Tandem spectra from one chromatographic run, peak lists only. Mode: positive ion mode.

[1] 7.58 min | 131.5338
|mass|Abundance|
|-----|-----|
|78.999|59|
|79.018|99|
|87.004|52|
|88.004|1000|
|88.023|158|
|97.010|315|
|111.020|38|
|113.964|42|
|115.964|238|
|116.972|31|

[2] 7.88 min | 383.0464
|mass|Abundance|
|-----|-----|
|120.057|572|
|178.979|391|
|194.974|184|
|196.991|144|
|219.982|351|
|222.969|1000|
|237.993|100|
|240.980|250|
|314.023|321|
|342.019|247|

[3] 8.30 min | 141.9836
|mass|Abundance|
|-----|-----|
|51.046|41|
|59.931|118|
|86.004|71|
|86.911|43|
|97.084|62|
|100.957|246|
|113.107|98|
|113.964|60|
|118.968|1000|
|141.983|80|

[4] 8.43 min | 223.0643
|mass|Abundance|
|-----|-----|
|96.972|104|
|140.962|352|
|149.024|182|
|158.972|269|
|176.981|576|
|181.987|211|
|199.997|869|
|207.033|126|
|209.011|149|
|223.064|1000|

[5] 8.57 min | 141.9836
|mass|Abundance|
|-----|-----|
|59.931|120|
|60.045|58|
|70.066|40|
|98.012|41|
|100.951|35|
|100.957|260|
|101.024|38|
|113.108|48|
|118.968|1000|
|125.116|57|

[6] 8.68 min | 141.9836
|mass|Abundance|
|-----|-----|
|59.931|144|
|70.066|39|
|86.004|46|
|100.957|186|
|101.003|43|
|113.108|87|
|118.968|1000|
|141.984|64|

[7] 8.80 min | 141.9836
|mass|Abundance|
|-----|-----|
|59.931|156|
|59.962|32|
|60.045|34|
|70.065|42|
|86.004|73|
|100.957|201|
|113.108|68|
|118.968|1000|
|128.963|49|
|141.983|102|

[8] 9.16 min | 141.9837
|mass|Abundance|
|-----|-----|
|59.931|169|
|59.962|29|
|76.914|42|
|86.004|75|
|98.014|34|
|100.957|199|
|101.003|34|
|113.107|50|
|118.968|1000|
|141.984|56|

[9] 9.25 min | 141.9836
|mass|Abundance|
|-----|-----|
|59.931|145|
|70.066|34|
|74.010|34|
|86.004|64|
|87.002|61|
|98.013|70|
|100.957|180|
|113.108|69|
|118.968|1000|
|141.984|100|

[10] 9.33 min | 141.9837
|mass|Abundance|
|-----|-----|
|59.931|146|
|70.066|28|
|71.069|40|
|86.004|54|
|91.032|28|
|100.957|237|
|101.060|33|
|113.108|57|
|118.968|1000|
|141.984|66|

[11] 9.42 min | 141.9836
|mass|Abundance|
|-----|-----|
|59.931|130|
|71.069|37|
|77.996|39|
|86.004|47|
|87.002|43|
|98.013|38|
|100.957|240|
|113.108|55|
|118.968|1000|
|141.984|80|

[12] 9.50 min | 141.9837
|mass|Abundance|
|-----|-----|
|59.931|145|
|86.004|36|
|91.910|33|
|100.957|215|
|101.060|43|
|113.108|47|
|118.968|1000|
|128.963|45|
|137.086|31|
|141.984|42|

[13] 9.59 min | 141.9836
|mass|Abundance|
|-----|-----|
|59.931|139|
|76.999|51|
|86.004|30|
|87.001|32|
|100.957|180|
|113.107|43|
|118.968|1000|
|125.116|35|
|128.963|42|
|141.984|62|

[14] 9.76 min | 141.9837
|mass|Abundance|
|-----|-----|
|59.931|129|
|61.934|22|
|70.065|29|
|83.086|25|
|86.004|40|
|100.957|193|
|113.107|32|
|118.968|1000|
|141.984|58|

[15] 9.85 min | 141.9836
|mass|Abundance|
|-----|-----|
|55.055|35|
|59.931|118|
|61.059|26|
|72.081|31|
|100.957|230|
|113.108|49|
|118.968|1000|
|141.983|64|

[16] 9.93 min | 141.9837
|mass|Abundance|
|-----|-----|
|59.931|137|
|60.045|46|
|72.081|33|
|86.004|54|
|91.886|38|
|100.957|213|
|113.108|36|
|118.968|1000|
|128.963|45|
|141.984|78|

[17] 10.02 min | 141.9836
|mass|Abundance|
|-----|-----|
|59.931|128|
|72.081|26|
|76.999|41|
|86.004|67|
|100.957|171|
|118.968|1000|
|128.963|26|
|141.984|93|

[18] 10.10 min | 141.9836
|mass|Abundance|
|-----|-----|
|55.055|23|
|59.931|121|
|86.004|25|
|100.957|245|
|101.060|30|
|118.968|1000|
|125.116|31|
|141.984|94|

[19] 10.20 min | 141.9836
|mass|Abundance|
|-----|-----|
|59.931|131|
|60.045|49|
|70.066|37|
|77.996|29|
|86.005|31|
|91.888|28|
|100.957|203|
|118.968|1000|
|128.963|39|
|141.983|59|

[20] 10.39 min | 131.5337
|mass|Abundance|
|-----|-----|
|78.999|57|
|79.018|28|
|88.004|1000|
|97.010|305|
|111.020|61|
|115.964|271|
|116.972|37|

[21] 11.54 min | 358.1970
|mass|Abundance|
|-----|-----|
|62.982|55|
|139.021|12|
|151.021|10|
|179.053|67|
|194.076|19|
|195.085|17|
|315.143|13|
|317.207|152|
|343.173|372|
|358.197|1000|

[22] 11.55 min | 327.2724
|mass|Abundance|
|-----|-----|
|69.070|39|
|77.006|381|
|83.086|29|
|90.977|31|
|95.016|1000|
|95.086|41|
|97.101|35|
|118.032|98|
|309.260|45|
|327.272|512|

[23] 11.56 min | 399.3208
|mass|Abundance|
|-----|-----|
|62.982|195|
|204.091|64|
|227.047|61|
|317.207|1000|
|332.110|63|

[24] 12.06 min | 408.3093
|mass|Abundance|
|-----|-----|
|81.019|1000|
|94.026|310|
|136.073|125|
|150.089|117|
|164.105|95|
|178.121|139|
|206.152|164|
|221.175|206|
|250.178|819|
|266.172|203|

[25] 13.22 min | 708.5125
|mass|Abundance|
|-----|-----|
|57.070|243|
|275.874|52|
|327.079|144|
|383.142|338|
|439.203|608|
|495.267|1000|
|551.329|355|
|607.395|336|
|647.849|55|
|663.452|121|

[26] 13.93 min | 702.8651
|mass|Abundance|
|-----|-----|
|90.977|653|
|158.964|670|
|187.037|21|
|191.154|23|
|213.185|23|
|226.952|1000|
|362.927|138|
|387.160|26|
|641.493|25|
|677.837|29|

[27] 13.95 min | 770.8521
|mass|Abundance|
|-----|-----|
|90.977|458|
|158.965|567|
|226.929|28|
|226.952|1000|
|226.975|23|
|294.940|34|
|362.927|133|
|430.915|44|
|476.411|22|

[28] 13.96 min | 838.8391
|mass|Abundance|
|-----|-----|
|90.977|405|
|158.965|482|
|226.952|1000|
|226.975|27|
|257.739|22|
|294.939|37|
|362.927|126|
|430.915|80|
|516.790|22|
|781.817|21|

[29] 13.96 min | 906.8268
|mass|Abundance|
|-----|-----|
|90.977|359|
|158.964|490|
|226.952|1000|
|362.928|183|
|430.917|63|
|467.302|32|
|488.884|30|
|570.691|29|
|597.737|30|
|759.816|38|

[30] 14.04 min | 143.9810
|mass|Abundance|
|-----|-----|
|56.965|118|
|61.008|43|
|61.928|51|
|70.013|434|
|79.018|1000|
|80.016|75|
|88.023|305|
|91.028|138|
|102.955|74|
|120.965|326|

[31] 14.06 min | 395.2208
|mass|Abundance|
|-----|-----|
|116.972|186|
|158.995|333|
|170.996|202|
|173.011|418|
|174.991|321|
|189.006|340|
|313.167|545|
|331.179|1000|
|349.190|279|
|354.195|205|

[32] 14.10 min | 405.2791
|mass|Abundance|
|-----|-----|
|69.913|37|
|74.105|42|
|98.870|39|
|254.910|39|
|323.226|476|
|341.174|50|
|341.237|1000|
|359.249|229|
|364.253|121|

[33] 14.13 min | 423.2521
|mass|Abundance|
|-----|-----|
|158.995|225|
|173.011|259|
|174.991|256|
|189.007|338|
|295.195|330|
|313.206|1000|
|331.216|284|
|341.199|375|
|359.209|686|
|377.221|168|

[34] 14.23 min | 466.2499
|mass|Abundance|
|-----|-----|
|55.935|259|
|72.938|233|
|90.948|307|
|113.964|444|
|113.977|134|
|128.964|145|
|129.971|137|
|141.959|1000|
|159.969|322|
|338.191|422|

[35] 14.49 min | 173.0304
|mass|Abundance|
|-----|-----|
|99.003|89|
|104.009|48|
|113.964|30|
|122.019|578|
|131.930|34|
|132.004|501|
|149.941|33|
|150.014|1000|
|173.030|52|

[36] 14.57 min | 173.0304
|mass|Abundance|
|-----|-----|
|99.003|76|
|104.009|42|
|113.964|42|
|122.019|551|
|131.930|28|
|132.004|486|
|149.941|33|
|149.981|33|
|150.014|1000|
|173.031|36|

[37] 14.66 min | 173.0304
|mass|Abundance|
|-----|-----|
|99.003|74|
|104.009|41|
|113.964|58|
|122.019|564|
|131.967|27|
|132.004|463|
|148.977|35|
|149.979|34|
|150.014|1000|
|173.030|32|

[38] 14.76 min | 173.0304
|mass|Abundance|
|-----|-----|
|99.003|94|
|104.009|49|
|113.964|59|
|122.019|586|
|131.967|35|
|132.004|469|
|149.941|27|
|149.980|40|
|150.014|1000|
|173.031|30|

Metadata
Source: Roseburia inulinivorans
MS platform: Q Exactive
Run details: time: 48 h; method: C18 reverse phase, positive mode, Q Exactive; extract: methanol-water (1:1); setting: anaerobic culture; medium: diluted BHI (5x) with added chemical compounds
Data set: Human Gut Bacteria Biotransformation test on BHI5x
